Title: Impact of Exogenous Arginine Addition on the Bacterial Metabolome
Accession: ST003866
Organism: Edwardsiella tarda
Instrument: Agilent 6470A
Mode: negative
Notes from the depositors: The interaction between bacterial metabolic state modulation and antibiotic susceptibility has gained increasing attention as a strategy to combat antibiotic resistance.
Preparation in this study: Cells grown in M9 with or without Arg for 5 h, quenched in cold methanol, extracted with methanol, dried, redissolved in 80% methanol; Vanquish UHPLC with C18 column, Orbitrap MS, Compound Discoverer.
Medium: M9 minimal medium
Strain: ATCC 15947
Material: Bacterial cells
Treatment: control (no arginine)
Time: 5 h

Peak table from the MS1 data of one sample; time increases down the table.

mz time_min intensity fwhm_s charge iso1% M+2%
116.9274 3.78 3.9e7 13 - - -
116.9274 3.97 3.8e7 6 - - -
116.9274 4.07 3.8e7 3 - - -
116.9274 4.10 3.8e7 4 - - -
116.9274 4.30 3.7e7 5 - - -
116.9274 4.36 3.7e7 7 - - -
116.9274 4.46 3.5e7 7 - - -
116.9274 4.55 3.4e7 3 - - -
116.9273 4.65 3.5e7 3 - - -
116.9273 4.74 3.2e7 12 - - -
112.9849 4.74 2.6e7 2 - - -
513.5926 4.86 1.1e7 5 2 39 -
1029.7919 4.88 8.6e6 5 2 84 -
1110.8180 4.88 6.6e6 5 2 91 -
918.2799 4.88 2.7e7 4 2 81 -
999.3064 4.88 1.6e7 4 2 87 -
948.7652 4.88 1.4e7 5 2 76 -
1080.3333 4.88 1.0e7 4 2 98 -
756.2287 4.90 1.2e8 5 2 67 -
837.2539 4.90 4.8e7 5 2 71 -
867.7388 4.90 1.8e7 5 2 68 -
786.7115 4.90 1.0e7 5 2 64 -
790.2195 4.90 6.9e6 5 2 66 -
675.2006 4.91 6.8e7 5 2 60 -
1351.4065 4.92 1.5e7 4 1 53 24
619.2370 4.93 2.0e7 7 1 32 7
594.1723 4.93 1.2e7 4 2 49 -
1189.3539 4.93 1.1e7 5 1 53 20
1049.3147 4.94 5.9e6 5 2 93 -
523.1686 4.95 5.3e7 5 1 25 6
887.2612 4.95 9.5e6 5 2 77 -
968.2877 4.95 8.7e6 5 2 84 -
806.2345 4.96 1.2e7 5 2 70 -
647.2318 4.97 7.5e6 5 1 35 8
725.2075 4.97 6.4e6 4 2 60 -
665.2426 4.97 6.2e6 5 1 31 7
1192.4357 4.98 3.4e7 4 2 115 -
730.2451 5.00 3.8e7 4 1 35 -
134.8276 5.01 1.1e7 2 - - -
134.9389 5.01 7.4e6 2 - - -
1213.4444 5.04 4.1e8 5 2 111 -
134.8834 5.04 2.0e7 5 - - -
134.9945 5.04 5.8e6 5 - - -
1224.4282 5.04 3.3e7 6 2 120 -
529.6057 5.10 6.5e6 6 2 44 -
1011.0319 5.11 8.0e6 4 3 142 -
357.0891 5.12 1.2e7 4 1 11 4
403.5557 5.15 9.1e6 5 2 28 -
728.1540 5.18 9.3e6 5 1 26 10
430.0113 5.28 8.2e6 13 2 30 -
181.0500 5.29 1.2e7 4 1 10 -
145.0496 5.30 7.8e6 4 1 7 -
399.1000 5.33 3.4e8 4 1 15 4
171.0114 5.33 2.0e7 5 1 7 4
467.0868 5.34 1.7e7 5 1 16 3
699.2966 5.35 1.2e7 4 1 31 6
293.1004 5.37 8.1e6 4 1 12 -
138.0550 5.38 6.5e6 4 1 7 -
235.9258 5.39 1.0e7 58 1 5 -
137.0234 5.42 1.3e7 5 1 8 -
530.2469 5.44 9.0e6 4 1 23 -
358.1984 5.45 6.2e6 4 1 18 -
215.0821 5.47 6.4e6 4 1 13 -
505.2303 5.49 6.1e6 4 1 26 -
165.0186 5.50 2.2e7 5 1 9 -
144.0656 5.51 1.6e7 5 1 7 -
130.9914 5.52 8.8e6 18 - - -
194.9879 5.52 6.8e6 15 - - -
121.0282 5.53 4.2e7 2 - - -
175.0605 5.53 2.6e7 4 1 8 -
277.1225 5.55 1.0e7 4 1 12 -
226.9943 5.56 8.3e6 22 1 5 -
121.0285 5.57 4.1e8 4 1 8 -
129.0546 5.60 8.9e7 5 1 7 -
197.0424 5.60 9.8e6 5 1 8 -
241.0100 5.60 6.9e6 24 1 8 -
400.1740 5.61 2.1e7 6 1 16 -
255.0521 5.61 7.2e6 5 1 12 -
368.1476 5.61 7.2e6 6 1 14 -
383.1588 5.62 1.6e7 7 1 17 -
186.1128 5.62 1.0e7 4 1 10 -
163.0392 5.63 1.9e7 6 1 11 -
157.0496 5.63 8.6e6 4 1 8 -
135.0440 5.64 7.7e6 4 1 9 -
167.0340 5.64 7.5e6 4 1 10 -
371.1474 5.65 1.2e7 5 1 16 -
358.1982 5.65 6.2e6 5 1 19 -
354.1322 5.66 1.0e7 6 1 14 -
149.0235 5.68 1.8e7 4 1 7 -
172.0970 5.68 8.7e6 4 1 8 -
168.9886 5.70 5.9e7 5 1 3 -
212.9788 5.70 3.0e7 5 1 4 -
558.3145 5.70 2.1e7 4 1 30 6
197.0813 5.72 2.0e7 4 1 11 -
173.0810 5.72 1.5e7 4 1 9 -
153.0911 5.73 1.3e7 4 1 10 -
265.0691 5.73 6.6e6 4 1 14 -
157.0860 5.74 1.1e7 4 1 9 -
273.0166 5.74 8.1e6 18 - - -
131.0703 5.75 3.4e7 4 1 7 -
165.0549 5.76 5.3e7 4 1 11 -
233.0426 5.76 8.1e6 4 1 13 -
183.0656 5.77 7.8e7 4 1 11 -
139.0753 5.77 1.5e7 4 1 9 -
163.0391 5.77 1.3e7 4 1 10 -
144.0444 5.78 1.4e7 4 1 9 -
251.0533 5.78 6.8e6 4 1 13 -
259.0009 5.81 1.2e7 19 - - -
171.0655 5.83 2.1e7 4 1 9 -
518.6184 5.83 1.4e7 10 2 45 -
244.9850 5.84 1.2e7 8 1 6 -
180.9885 5.85 1.5e7 8 1 4 39
168.1021 5.86 9.8e6 4 1 11 -
221.9464 5.87 1.9e7 73 1 4 -
117.9273 5.87 7.3e6 132 - - -
193.0498 5.87 6.3e6 5 - - -
305.0225 5.87 5.9e6 25 - - -
138.0186 5.88 7.1e7 4 1 7 -
291.0071 5.88 1.3e7 17 1 8 -
323.0130 5.88 1.0e7 26 - - -
276.9913 5.88 9.9e6 14 1 7 -
309.0603 5.89 9.1e6 4 1 13 -
241.0730 5.90 4.6e7 4 1 13 -
187.0970 5.91 7.3e7 4 1 10 -
209.0790 5.91 2.5e7 4 1 10 -
192.9885 5.92 9.3e6 15 - - -
351.0077 5.92 6.4e6 34 - - -
319.0011 5.92 5.7e6 40 - - -
171.1019 5.93 8.6e7 4 1 11 -
239.0896 5.93 1.1e7 4 - - -
186.1127 5.93 8.5e6 5 - - -
203.1282 5.93 6.9e6 4 - - -
271.1162 5.93 6.6e6 4 - - -
254.1007 5.93 6.1e6 5 - - -
144.0655 5.95 2.7e7 4 1 7 -
116.0493 5.95 1.0e7 4 - - -
308.9975 5.96 1.1e7 23 1 8 -
214.1442 5.97 1.5e7 4 1 12 -
183.0038 5.97 1.0e7 4 - - -
246.9996 5.97 5.7e6 31 - - -
204.9885 5.97 5.7e6 22 - - -
298.9429 6.03 2.2e8 4 1 5 5
137.0233 6.03 1.2e8 4 1 8 -
205.0113 6.03 8.9e6 4 - - -
339.0072 6.08 6.4e6 33 - - -
201.1125 6.09 1.9e7 4 1 10 -
341.0035 6.09 9.8e6 32 1 10 -
355.0195 6.09 7.3e6 31 - - -
223.0944 6.09 6.0e6 4 - - -
296.9970 6.12 7.7e6 7 - - -
264.9907 6.13 8.6e6 8 - - -
373.0099 6.15 9.2e6 30 1 11 -
228.1601 6.16 3.1e7 4 1 13 -
152.0342 6.20 8.7e6 4 - - -
405.0162 6.23 6.8e6 29 - - -
391.0007 6.28 6.0e6 35 - - -
340.1525 6.29 9.0e6 4 1 16 -
215.1282 6.30 1.5e7 4 1 12 -
356.9980 6.31 6.3e6 31 - - -
165.0911 6.32 1.7e8 2 1 18 -
256.9850 6.32 6.2e6 7 - - -
423.0071 6.32 6.2e6 32 1 13 -
165.0912 6.34 2.7e8 2 1 11 -
211.0969 6.34 8.4e6 4 - - -
199.1332 6.34 7.7e6 4 - - -
149.0596 6.34 6.0e6 4 - - -
179.0704 6.35 6.4e6 7 - - -
463.2837 6.36 8.5e7 42 1 25 4
264.1578 6.36 1.4e7 4 1 13 -
242.1760 6.37 1.8e8 4 1 16 1
310.1634 6.37 2.7e7 4 1 15 -
295.2637 6.37 7.5e6 42 1 22 -
227.1282 6.39 6.6e6 4 - - -
358.9942 6.40 6.8e6 36 - - -
435.9573 6.41 3.6e7 5 1 8 8
289.1054 6.42 6.2e6 4 - - -
531.2699 6.43 9.9e6 42 1 27 -
426.1449 6.43 7.7e6 4 1 21 -
209.1539 6.44 1.0e7 4 1 14 -
374.2453 6.45 1.5e8 4 1 25 3
420.2506 6.45 6.0e7 4 1 24 4
253.1441 6.45 1.1e7 4 1 17 -
321.1314 6.45 6.0e6 4 - - -
193.0862 6.49 1.3e7 4 1 13 -
207.1019 6.49 1.3e7 4 1 14 -
229.1440 6.52 1.1e7 4 1 12 -
484.2674 6.54 1.1e7 8 1 25 -
318.9800 6.56 6.2e6 5 - - -
455.2413 6.62 1.3e7 7 1 22 -
309.1705 6.67 7.9e6 4 1 17 -
293.1757 6.73 1.4e7 4 1 17 -
236.1049 6.73 5.9e6 4 1 14 -
243.1598 6.78 9.9e6 4 1 14 -
263.1651 6.83 7.9e6 4 1 17 -
435.2510 6.83 7.1e6 129 - - -
464.2421 6.84 4.1e7 10 1 23 -
532.2290 6.84 6.3e6 10 1 26 -
270.2073 6.86 6.3e6 4 1 17 -
466.2580 6.93 5.1e7 5 1 24 -
534.2447 6.93 8.1e6 5 - - -
